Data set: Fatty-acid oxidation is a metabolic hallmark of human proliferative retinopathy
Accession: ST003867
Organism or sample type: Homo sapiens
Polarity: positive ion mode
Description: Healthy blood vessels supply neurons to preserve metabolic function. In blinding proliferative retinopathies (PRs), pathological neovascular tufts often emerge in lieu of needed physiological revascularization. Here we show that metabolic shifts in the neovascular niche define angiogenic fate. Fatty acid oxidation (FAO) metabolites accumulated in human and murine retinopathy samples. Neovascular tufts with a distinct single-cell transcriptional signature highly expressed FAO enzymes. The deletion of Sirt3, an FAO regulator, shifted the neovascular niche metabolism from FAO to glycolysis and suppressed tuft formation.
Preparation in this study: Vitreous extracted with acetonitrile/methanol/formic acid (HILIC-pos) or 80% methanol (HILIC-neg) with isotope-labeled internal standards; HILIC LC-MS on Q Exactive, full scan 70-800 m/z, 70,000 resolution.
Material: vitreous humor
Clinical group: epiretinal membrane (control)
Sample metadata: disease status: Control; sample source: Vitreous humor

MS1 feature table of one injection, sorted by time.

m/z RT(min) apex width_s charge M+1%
150.055 2.41 1.1e5 3 - -
244.191 2.42 3.7e5 3 - -
336.326 2.43 4.1e5 3 1 24
183.078 2.43 4.0e5 3 - -
200.201 2.43 3.7e5 3 - -
172.169 2.43 2.7e5 3 - -
210.079 2.43 1.9e5 2 - -
116.071 2.43 1.8e5 3 - -
380.337 2.43 1.6e5 3 - -
155.047 2.43 1.5e5 2 - -
254.211 2.44 8.8e5 2 1 15
123.080 2.44 8.5e5 3 1 11
95.085 2.44 7.7e5 3 - -
298.274 2.44 7.1e5 3 1 16
242.211 2.44 7.1e5 3 1 14
280.263 2.44 6.9e5 3 1 20
229.180 2.44 6.4e5 3 - -
273.254 2.44 5.7e5 3 - -
354.336 2.44 5.4e5 3 1 23
447.310 2.44 4.9e5 2 1 30
115.075 2.44 4.7e5 5 - -
137.096 2.44 4.5e5 4 1 11
151.148 2.44 4.3e5 2 - -
240.196 2.44 4.2e5 3 - -
121.101 2.44 4.1e5 4 - -
133.101 2.44 3.7e5 3 - -
97.065 2.44 3.6e5 5 - -
111.080 2.44 3.6e5 4 - -
268.227 2.44 3.6e5 2 - -
272.222 2.44 3.5e5 2 - -
81.070 2.44 3.1e5 3 - -
243.123 2.44 3.0e5 4 - -
584.263 2.44 3.0e5 2 1 37
97.101 2.44 3.0e5 3 - -
129.091 2.44 3.0e5 3 - -
151.112 2.44 2.8e5 3 - -
475.297 2.44 2.7e5 3 - -
232.190 2.44 2.7e5 2 - -
258.206 2.44 2.7e5 3 - -
149.132 2.44 2.6e5 3 - -
